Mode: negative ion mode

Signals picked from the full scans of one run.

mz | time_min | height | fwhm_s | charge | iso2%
907.553 | 16.41 | 1.1e2 | 3 | 1 | -
904.698 | 16.41 | 8.5e1 | 3 | - | -
683.509 | 16.41 | 2.2e3 | 12 | 1 | 15
953.551 | 16.41 | 4.3e2 | 4 | 1 | -
881.486 | 16.41 | 8.4e1 | 3 | - | -
841.458 | 16.42 | 7.9e1 | 3 | - | -
200.861 | 16.44 | 1.8e2 | 19 | - | -
423.331 | 16.45 | 3.7e2 | 4 | 1 | 9
903.686 | 16.45 | 2.1e2 | 19 | - | -
199.856 | 16.45 | 8.5e1 | 13 | - | -
495.318 | 16.46 | 2.1e2 | 6 | 1 | -
692.548 | 16.48 | 1.0e2 | 4 | 1 | -
1121.849 | 16.55 | 1.3e2 | 6 | - | -
575.445 | 16.56 | 1.3e2 | 12 | - | -
572.427 | 16.58 | 4.3e3 | 17 | - | -
573.438 | 16.58 | 2.0e3 | 17 | 1 | -
452.329 | 16.59 | 1.1e3 | 4 | 1 | -
613.468 | 16.59 | 2.2e2 | 7 | 1 | 13
697.501 | 16.62 | 7.8e1 | 4 | - | -
467.357 | 16.63 | 2.3e2 | 5 | 1 | -
845.611 | 16.63 | 9.9e1 | 9 | - | -
200.861 | 16.64 | 1.3e2 | 16 | - | -
1135.850 | 16.64 | 1.1e2 | 4 | - | -
1122.852 | 16.64 | 1.0e2 | 5 | - | -
711.506 | 16.65 | 1.6e2 | 12 | 1 | -
845.613 | 16.66 | 1.0e2 | 14 | - | -
831.641 | 16.69 | 1.5e2 | 6 | - | -
669.513 | 16.69 | 1.3e2 | 17 | - | -
1063.805 | 16.69 | 9.2e1 | 8 | - | -
655.509 | 16.70 | 1.0e2 | 4 | - | -
887.696 | 16.71 | 8.1e2 | 39 | 1 | 28
1106.852 | 16.71 | 1.3e2 | 7 | - | -
831.630 | 16.72 | 1.5e2 | 24 | - | -
904.689 | 16.72 | 8.7e1 | 19 | 1 | -
479.326 | 16.74 | 7.8e1 | 7 | - | -
423.336 | 16.77 | 1.1e2 | 4 | - | -
711.509 | 16.84 | 8.7e1 | 26 | - | -
873.681 | 16.85 | 3.9e2 | 27 | 1 | -
831.633 | 16.85 | 1.3e2 | 6 | - | -
1063.811 | 16.85 | 1.1e2 | 7 | - | -
655.508 | 16.85 | 1.1e2 | 16 | - | -
1161.859 | 16.85 | 9.5e1 | 13 | - | -
918.703 | 16.85 | 8.8e1 | 13 | - | -
929.700 | 16.85 | 1.2e2 | 16 | - | -
479.332 | 16.85 | 1.1e2 | 13 | - | -
985.798 | 16.85 | 1.0e2 | 9 | - | -
1147.872 | 16.85 | 8.5e1 | 4 | - | -
563.447 | 16.85 | 7.8e1 | 7 | - | -
1123.850 | 16.86 | 8.5e1 | 9 | - | -
805.621 | 16.87 | 1.1e2 | 21 | - | -
1077.812 | 16.87 | 8.9e1 | 16 | - | -
645.535 | 16.88 | 1.2e2 | 31 | - | -
1093.843 | 16.88 | 1.0e2 | 13 | 1 | -
1011.791 | 16.88 | 9.1e1 | 8 | - | -
1065.797 | 16.88 | 8.2e1 | 5 | - | -
899.670 | 16.88 | 8.0e1 | 16 | - | -
692.544 | 16.89 | 1.9e2 | 29 | - | -
713.501 | 16.89 | 9.8e1 | 8 | - | -
789.567 | 16.89 | 8.1e1 | 9 | - | -
919.684 | 16.90 | 9.4e1 | 6 | 1 | -
789.549 | 16.90 | 9.1e1 | 9 | 1 | -
467.349 | 16.90 | 8.0e1 | 5 | - | -
1063.800 | 16.90 | 1.2e2 | 6 | - | -
437.340 | 16.92 | 1.9e3 | 3 | - | -
438.351 | 16.92 | 7.2e2 | 4 | 1 | -
697.516 | 16.92 | 4.4e2 | 9 | 1 | -
481.345 | 16.92 | 1.1e2 | 5 | - | -
1161.850 | 16.94 | 9.0e1 | 8 | - | -
693.533 | 16.96 | 1.4e2 | 7 | - | -
112.988 | 16.98 | 1.4e2 | 99 | - | -
781.472 | 16.99 | 1.3e2 | 3 | 1 | 66
791.492 | 17.00 | 8.1e3 | 3 | 1 | 12
719.441 | 17.00 | 1.1e3 | 4 | 1 | 16
679.409 | 17.00 | 8.3e2 | 4 | 1 | -
685.386 | 17.00 | 5.3e2 | 4 | 1 | -
745.494 | 17.00 | 4.8e2 | 4 | 1 | -
639.378 | 17.00 | 1.9e2 | 4 | 1 | -
808.487 | 17.00 | 1.8e2 | 4 | 1 | -
1538.004 | 17.00 | 1.1e2 | 2 | 1 | -
835.526 | 17.01 | 7.7e1 | 3 | - | -
571.386 | 17.02 | 1.3e2 | 4 | - | -
805.637 | 17.02 | 8.1e1 | 5 | - | -
985.808 | 17.03 | 1.3e2 | 20 | - | -
1147.851 | 17.03 | 1.0e2 | 12 | 1 | -
693.536 | 17.03 | 1.0e2 | 12 | 1 | -
889.698 | 17.04 | 1.4e2 | 23 | - | -
452.331 | 17.04 | 1.4e2 | 5 | 1 | -
831.607 | 17.04 | 1.3e2 | 14 | - | -
725.528 | 17.04 | 1.2e2 | 10 | 1 | -
935.586 | 17.04 | 1.2e2 | 4 | - | -
1011.775 | 17.04 | 1.0e2 | 10 | - | -
1123.867 | 17.04 | 9.7e1 | 10 | - | -
1149.870 | 17.04 | 9.3e1 | 9 | - | -
981.587 | 17.05 | 5.6e2 | 7 | 1 | 22
1063.799 | 17.05 | 1.4e2 | 4 | - | -
904.689 | 17.05 | 1.2e2 | 45 | 1 | -
574.441 | 17.05 | 9.1e1 | 20 | 1 | -
655.516 | 17.05 | 8.0e1 | 5 | - | -
815.606 | 17.06 | 3.0e2 | 10 | 1 | 35
585.366 | 17.06 | 2.2e2 | 3 | - | -
1123.851 | 17.06 | 1.1e2 | 18 | - | -
1162.862 | 17.06 | 9.5e1 | 19 | - | -
468.361 | 17.06 | 8.5e1 | 5 | - | -
465.324 | 17.07 | 3.9e3 | 2 | - | -
466.339 | 17.07 | 1.9e3 | 3 | 1 | -
467.349 | 17.07 | 4.8e2 | 5 | - | -
918.705 | 17.07 | 1.1e2 | 11 | - | -
495.346 | 17.07 | 8.7e1 | 6 | - | -
565.273 | 17.07 | 7.7e1 | 3 | - | -
799.595 | 17.07 | 1.1e2 | 30 | 1 | 73
909.534 | 17.07 | 1.1e2 | 6 | 1 | -
1063.814 | 17.08 | 1.6e2 | 4 | 1 | -
869.505 | 17.08 | 8.3e1 | 4 | 1 | -
479.317 | 17.09 | 1.9e3 | 3 | 1 | -
677.427 | 17.12 | 1.0e2 | 3 | - | -
699.510 | 17.13 | 4.6e2 | 6 | 1 | -
200.861 | 17.13 | 8.0e1 | 11 | - | -
859.606 | 17.14 | 1.4e2 | 7 | - | -
697.518 | 17.16 | 6.8e2 | 9 | 1 | -
627.470 | 17.16 | 1.1e2 | 3 | - | -
860.597 | 17.16 | 9.8e1 | 10 | - | -
805.620 | 17.16 | 9.2e1 | 8 | - | -
571.391 | 17.17 | 1.9e2 | 6 | - | -
585.389 | 17.17 | 1.2e2 | 4 | - | -
117.926 | 17.17 | 7.9e1 | 13 | - | -
571.383 | 17.18 | 1.8e2 | 4 | - | -
1149.860 | 17.18 | 9.3e1 | 8 | - | -
816.618 | 17.18 | 8.3e1 | 6 | - | -
889.691 | 17.19 | 1.2e2 | 6 | - | -
993.751 | 17.19 | 7.8e1 | 10 | 1 | -
681.512 | 17.19 | 7.7e1 | 13 | - | -
451.351 | 17.20 | 2.4e3 | 3 | - | -
1120.853 | 17.20 | 1.6e3 | 59 | - | -
452.361 | 17.20 | 9.2e2 | 3 | - | -
1033.774 | 17.20 | 4.9e2 | 59 | 1 | 43
986.805 | 17.20 | 1.3e2 | 17 | - | -
918.700 | 17.20 | 1.2e2 | 21 | 1 | -
930.704 | 17.20 | 1.1e2 | 10 | - | -
787.535 | 17.20 | 8.8e1 | 4 | - | -
1137.855 | 17.20 | 8.0e1 | 3 | - | -
481.338 | 17.21 | 3.2e2 | 6 | 1 | 13
1012.792 | 17.21 | 9.5e1 | 15 | - | -
134.898 | 17.21 | 9.2e1 | 35 | - | -
557.408 | 17.22 | 1.1e2 | 3 | - | -
1065.808 | 17.23 | 1.1e2 | 4 | - | -
1036.772 | 17.23 | 8.3e1 | 3 | - | -
685.512 | 17.23 | 9.8e1 | 13 | - | -
1137.868 | 17.25 | 8.3e1 | 5 | 1 | -
1121.858 | 17.26 | 7.7e2 | 59 | - | -
1078.805 | 17.26 | 1.1e2 | 22 | - | -
1147.859 | 17.26 | 1.0e2 | 19 | - | -
1013.797 | 17.26 | 1.0e2 | 20 | - | -
805.630 | 17.26 | 9.8e1 | 9 | - | -
693.537 | 17.26 | 9.5e1 | 5 | - | -
200.863 | 17.26 | 9.5e1 | 12 | - | -
831.615 | 17.26 | 9.5e1 | 9 | 1 | -
931.697 | 17.26 | 9.3e1 | 15 | - | -
979.765 | 17.26 | 7.8e1 | 9 | - | -
479.344 | 17.27 | 7.3e2 | 2 | - | -
627.470 | 17.27 | 8.7e1 | 5 | - | -
985.801 | 17.28 | 1.5e2 | 10 | - | -
1064.795 | 17.28 | 1.5e2 | 5 | - | -
775.578 | 17.30 | 8.3e1 | 7 | - | -
669.525 | 17.33 | 3.8e3 | 8 | 1 | 15
480.337 | 17.33 | 1.3e2 | 11 | - | -
703.481 | 17.33 | 8.9e1 | 4 | - | -
655.500 | 17.33 | 7.8e1 | 11 | - | -
769.457 | 17.34 | 9.0e1 | 7 | 1 | -
899.667 | 17.34 | 8.5e1 | 3 | - | -
725.550 | 17.34 | 8.2e1 | 9 | - | -
817.552 | 17.34 | 7.9e1 | 7 | - | -
1108.835 | 17.35 | 8.3e1 | 5 | - | -
1051.798 | 17.37 | 8.2e1 | 12 | - | -
528.460 | 17.38 | 1.1e2 | 6 | - | -
700.506 | 17.39 | 9.7e1 | 6 | - | -
691.541 | 17.40 | 3.8e2 | 65 | - | -
1122.863 | 17.40 | 2.7e2 | 59 | - | -
1034.779 | 17.40 | 3.8e2 | 28 | 1 | -
527.451 | 17.40 | 2.6e2 | 10 | - | -
452.348 | 17.40 | 1.8e2 | 16 | - | -
805.621 | 17.40 | 1.0e2 | 14 | - | -
700.514 | 17.40 | 9.3e1 | 5 | - | -
845.633 | 17.40 | 8.5e1 | 6 | - | -
655.507 | 17.40 | 8.3e1 | 6 | - | -
1014.805 | 17.40 | 7.9e1 | 11 | - | -
1119.849 | 17.41 | 2.0e3 | 58 | - | -
929.697 | 17.41 | 1.6e2 | 43 | 1 | 60
829.620 | 17.41 | 1.4e2 | 8 | 1 | 61
1011.787 | 17.41 | 1.3e2 | 30 | - | -
1137.851 | 17.41 | 8.8e1 | 5 | - | -
1131.839 | 17.41 | 8.2e1 | 11 | - | -
773.581 | 17.41 | 8.0e1 | 3 | - | -
1163.870 | 17.41 | 7.8e1 | 6 | - | -
1065.796 | 17.42 | 1.4e2 | 27 | - | -
1147.865 | 17.42 | 1.1e2 | 17 | - | -
798.581 | 17.42 | 8.8e1 | 9 | - | -
1007.745 | 17.42 | 8.5e1 | 14 | - | -
872.671 | 17.43 | 2.2e2 | 22 | - | -
1077.807 | 17.43 | 1.4e2 | 24 | 1 | -
685.524 | 17.43 | 1.0e2 | 11 | 1 | -
645.534 | 17.44 | 1.3e2 | 22 | - | -
693.546 | 17.44 | 1.0e2 | 8 | 1 | -
697.519 | 17.45 | 7.9e2 | 8 | 1 | 22
794.523 | 17.45 | 1.1e2 | 4 | - | -
641.490 | 17.46 | 1.8e2 | 6 | 1 | -
871.668 | 17.47 | 3.5e2 | 20 | - | -
845.621 | 17.47 | 1.1e2 | 11 | - | -
904.699 | 17.47 | 9.1e1 | 5 | - | -
943.715 | 17.47 | 8.1e1 | 10 | 1 | -
692.546 | 17.49 | 1.9e2 | 26 | - | -
1123.841 | 17.49 | 9.9e1 | 3 | - | -
919.693 | 17.49 | 9.4e1 | 18 | - | -
773.546 | 17.50 | 1.0e2 | 4 | - | -
1148.864 | 17.50 | 9.1e1 | 24 | - | -
846.625 | 17.50 | 8.1e1 | 8 | - | -
819.534 | 17.50 | 1.4e3 | 3 | 1 | 17
747.473 | 17.50 | 3.0e2 | 3 | - | -
707.443 | 17.50 | 2.4e2 | 3 | - | -
713.426 | 17.50 | 2.1e2 | 3 | 1 | -
918.701 | 17.51 | 8.1e1 | 3 | - | -
693.542 | 17.53 | 1.1e2 | 19 | - | -
467.345 | 17.54 | 9.2e1 | 12 | - | -
1036.772 | 17.54 | 8.4e1 | 5 | - | -
466.363 | 17.55 | 3.1e2 | 3 | - | -
711.523 | 17.55 | 1.3e2 | 9 | 1 | 68
645.539 | 17.56 | 1.2e2 | 13 | 1 | -
1162.860 | 17.56 | 9.1e1 | 16 | - | -
899.668 | 17.56 | 2.2e2 | 23 | 1 | -
931.692 | 17.57 | 8.6e1 | 5 | - | -
1108.862 | 17.58 | 8.9e1 | 6 | - | -
1012.795 | 17.59 | 1.0e2 | 20 | - | -
123.907 | 17.59 | 9.2e1 | 10 | - | -
1091.850 | 17.60 | 4.1e2 | 48 | 1 | -
205.873 | 17.60 | 1.2e2 | 6 | - | -
214.839 | 17.60 | 8.4e1 | 8 | - | -
585.406 | 17.60 | 8.4e1 | 4 | 1 | -
1055.764 | 17.60 | 7.9e1 | 17 | - | -
212.840 | 17.60 | 7.7e1 | 5 | - | -
203.876 | 17.61 | 1.1e2 | 4 | - | -
799.594 | 17.61 | 1.9e2 | 27 | - | -
1011.787 | 17.61 | 1.4e2 | 20 | - | -
798.585 | 17.61 | 1.3e2 | 15 | - | -
1057.794 | 17.61 | 1.1e2 | 33 | - | -
114.939 | 17.62 | 2.4e2 | 7 | - | -
845.621 | 17.62 | 9.6e1 | 6 | - | -
1036.784 | 17.62 | 8.1e1 | 5 | - | -
669.498 | 17.63 | 2.3e3 | 6 | 1 | 15
692.543 | 17.63 | 2.1e2 | 13 | - | -
1093.851 | 17.63 | 1.7e2 | 47 | 1 | -
979.762 | 17.64 | 9.4e1 | 4 | - | -
919.677 | 17.64 | 8.8e1 | 5 | - | -
1007.747 | 17.64 | 8.6e1 | 9 | - | -
480.337 | 17.64 | 8.1e1 | 7 | - | -
1013.798 | 17.65 | 1.3e2 | 18 | - | -
913.680 | 17.65 | 7.8e1 | 13 | - | -
685.523 | 17.66 | 5.6e2 | 6 | 1 | 15
767.640 | 17.66 | 2.4e2 | 8 | 1 | -
713.521 | 17.66 | 1.2e2 | 10 | 1 | -
1123.860 | 17.66 | 1.1e2 | 19 | - | -
711.512 | 17.66 | 9.4e1 | 3 | - | -
1162.877 | 17.66 | 8.6e1 | 3 | - | -
997.793 | 17.67 | 8.7e1 | 8 | - | -
585.418 | 17.67 | 8.7e1 | 7 | - | -
1094.835 | 17.67 | 8.2e1 | 3 | 1 | -
985.809 | 17.67 | 3.2e2 | 17 | - | -
1063.801 | 17.67 | 3.1e2 | 37 | 1 | 50
1049.802 | 17.67 | 2.8e2 | 25 | 1 | -
873.677 | 17.67 | 2.6e2 | 24 | - | -
943.720 | 17.67 | 1.4e2 | 17 | 1 | -
1078.814 | 17.67 | 1.3e2 | 15 | - | -
1147.861 | 17.67 | 1.1e2 | 9 | 1 | -
831.627 | 17.67 | 9.2e1 | 9 | - | -
923.693 | 17.67 | 9.1e1 | 9 | 1 | -
1163.856 | 17.67 | 8.4e1 | 9 | 1 | -
980.772 | 17.67 | 8.2e1 | 11 | - | -
1014.804 | 17.67 | 7.8e1 | 14 | - | -
1105.844 | 17.68 | 4.5e2 | 48 | 1 | 45
918.689 | 17.68 | 2.2e2 | 14 | - | -
889.693 | 17.68 | 1.7e2 | 26 | - | -
452.352 | 17.68 | 1.3e2 | 2 | 1 | -
1161.860 | 17.68 | 1.1e2 | 42 | - | -
805.617 | 17.68 | 1.0e2 | 5 | - | -
655.502 | 17.68 | 9.6e1 | 11 | 1 | -
929.705 | 17.69 | 1.3e2 | 8 | 1 | -
991.743 | 17.69 | 9.2e1 | 8 | 1 | 77
915.695 | 17.70 | 6.6e2 | 15 | - | -
986.815 | 17.70 | 2.3e2 | 21 | - | -
846.638 | 17.70 | 8.5e1 | 8 | - | -
574.447 | 17.70 | 8.0e1 | 13 | - | -
529.430 | 17.71 | 1.1e3 | 7 | 1 | 11
917.690 | 17.71 | 3.8e2 | 15 | - | -
874.684 | 17.71 | 1.7e2 | 14 | - | -
452.347 | 17.71 | 1.3e2 | 6 | - | -
919.694 | 17.71 | 1.1e2 | 9 | - | -
787.582 | 17.71 | 1.0e2 | 4 | - | -
1108.855 | 17.71 | 9.1e1 | 5 | - | -
1163.877 | 17.71 | 9.0e1 | 5 | - | -
1007.741 | 17.71 | 9.0e1 | 6 | - | -
859.614 | 17.72 | 1.1e2 | 6 | - | -
647.418 | 17.72 | 1.7e2 | 4 | - | -
916.697 | 17.73 | 4.5e2 | 14 | - | -
711.524 | 17.73 | 1.2e2 | 4 | - | -
1135.860 | 17.74 | 4.0e2 | 58 | 1 | -
797.418 | 17.74 | 1.9e2 | 5 | 1 | -
787.569 | 17.74 | 1.2e2 | 4 | - | -
697.487 | 17.75 | 4.5e3 | 6 | 1 | 15
719.483 | 17.75 | 2.3e2 | 6 | 1 | -
845.634 | 17.75 | 1.4e2 | 10 | - | -
904.695 | 17.75 | 1.3e2 | 12 | - | -
1057.790 | 17.75 | 9.2e1 | 5 | - | -
923.696 | 17.75 | 7.7e1 | 4 | - | -
479.340 | 17.76 | 1.5e2 | 3 | - | -
931.699 | 17.76 | 8.7e1 | 3 | - | -
613.433 | 17.77 | 4.2e2 | 7 | 1 | -
711.534 | 17.77 | 1.1e2 | 5 | 1 | -
627.444 | 17.77 | 8.7e1 | 9 | - | -
1079.789 | 17.77 | 7.7e1 | 6 | - | -
1133.854 | 17.78 | 9.0e2 | 59 | 1 | -
691.543 | 17.78 | 3.4e2 | 7 | - | -
655.515 | 17.78 | 1.6e2 | 8 | 1 | -
987.805 | 17.78 | 1.2e2 | 14 | - | -
1147.855 | 17.78 | 1.1e2 | 4 | - | -
805.625 | 17.78 | 1.1e2 | 14 | - | -
901.682 | 17.78 | 1.3e3 | 17 | 1 | 28
1161.853 | 17.78 | 1.2e2 | 4 | 1 | -
979.773 | 17.78 | 1.0e2 | 6 | - | -
801.605 | 17.81 | 7.9e1 | 6 | - | -
190.931 | 17.82 | 8.0e2 | 3 | - | -
578.714 | 17.82 | 3.0e2 | 3 | - | -
110.945 | 17.82 | 2.9e2 | 2 | - | -
188.900 | 17.82 | 2.8e2 | 3 | - | -
695.641 | 17.82 | 2.6e2 | 2 | - | -
574.711 | 17.82 | 2.3e2 | 2 | - | -
582.712 | 17.82 | 2.3e2 | 3 | - | -
494.779 | 17.82 | 2.0e2 | 2 | - | -
689.640 | 17.82 | 1.7e2 | 3 | - | -
461.787 | 17.82 | 1.5e2 | 3 | - | -
849.550 | 17.82 | 1.4e2 | 3 | - | -
701.625 | 17.82 | 1.4e2 | 3 | - | -
779.595 | 17.82 | 1.3e2 | 5 | - | -
803.565 | 17.82 | 9.6e1 | 3 | - | -
146.940 | 17.83 | 3.7e2 | 4 | - | -
763.587 | 17.83 | 1.7e2 | 3 | - | -
683.639 | 17.83 | 1.6e2 | 4 | - | -
841.542 | 17.83 | 1.5e2 | 3 | - | -
761.589 | 17.83 | 1.5e2 | 4 | - | -
580.717 | 17.83 | 1.4e2 | 3 | - | -
681.639 | 17.83 | 1.3e2 | 3 | - | -
274.865 | 17.83 | 1.3e2 | 3 | - | -
734.609 | 17.83 | 1.2e2 | 3 | - | -
387.801 | 17.83 | 1.2e2 | 4 | - | -
525.723 | 17.83 | 9.5e1 | 3 | - | -
718.621 | 17.83 | 9.4e1 | 4 | - | -
739.584 | 17.83 | 8.8e1 | 4 | - | -
180.902 | 17.83 | 2.1e2 | 4 | - | -
541.713 | 17.83 | 1.8e2 | 3 | - | -
421.801 | 17.83 | 1.5e2 | 4 | - | -
537.719 | 17.83 | 1.4e2 | 3 | - | -
376.800 | 17.83 | 8.2e1 | 3 | - | -
102.951 | 17.84 | 3.5e2 | 4 | - | -
307.860 | 17.84 | 2.4e2 | 4 | - | -
263.871 | 17.84 | 2.3e2 | 3 | - | -
218.874 | 17.84 | 2.1e2 | 4 | - | -
420.791 | 17.84 | 2.0e2 | 3 | - | -
217.869 | 17.84 | 1.8e2 | 3 | - | -
566.721 | 17.84 | 1.3e2 | 4 | - | -
174.883 | 17.84 | 1.2e2 | 3 | - | -
755.586 | 17.84 | 1.0e2 | 3 | - | -
424.789 | 17.84 | 9.1e1 | 3 | - | -
638.650 | 17.84 | 8.2e1 | 2 | - | -
173.877 | 17.85 | 1.6e2 | 4 | - | -
453.789 | 17.85 | 1.0e2 | 5 | - | -
560.693 | 17.85 | 8.0e1 | 3 | - | -
199.807 | 17.89 | 5.3e2 | 2 | - | -
125.877 | 17.89 | 2.2e2 | 4 | - | -
126.885 | 17.89 | 1.6e2 | 4 | - | -
127.875 | 17.89 | 1.5e2 | 5 | - | -
128.883 | 17.89 | 9.5e1 | 6 | - | -
141.872 | 17.89 | 1.5e2 | 3 | - | -
143.868 | 17.90 | 9.1e1 | 2 | - | -
122.897 | 17.90 | 8.4e1 | 3 | - | -
180.905 | 17.94 | 1.1e2 | 8 | - | -
570.716 | 17.94 | 1.6e2 | 15 | - | -
420.794 | 17.94 | 8.1e1 | 11 | - | -
611.700 | 17.94 | 8.0e1 | 9 | - | -
173.875 | 17.95 | 1.3e2 | 17 | - | -
263.870 | 17.96 | 1.7e2 | 16 | - | -
424.791 | 17.96 | 8.3e1 | 7 | - | -
146.941 | 17.97 | 1.9e2 | 14 | 1 | -
217.866 | 17.97 | 1.4e2 | 18 | - | -
453.790 | 17.97 | 1.0e2 | 16 | - | -
102.951 | 17.98 | 2.2e2 | 19 | - | -
469.784 | 17.98 | 9.5e1 | 14 | - | -
525.718 | 17.98 | 8.2e1 | 14 | - | -
262.863 | 17.99 | 1.5e2 | 14 | - | -
190.932 | 18.00 | 2.3e2 | 14 | - | -
307.861 | 18.00 | 1.8e2 | 14 | 1 | -
615.715 | 18.00 | 7.9e1 | 11 | - | -
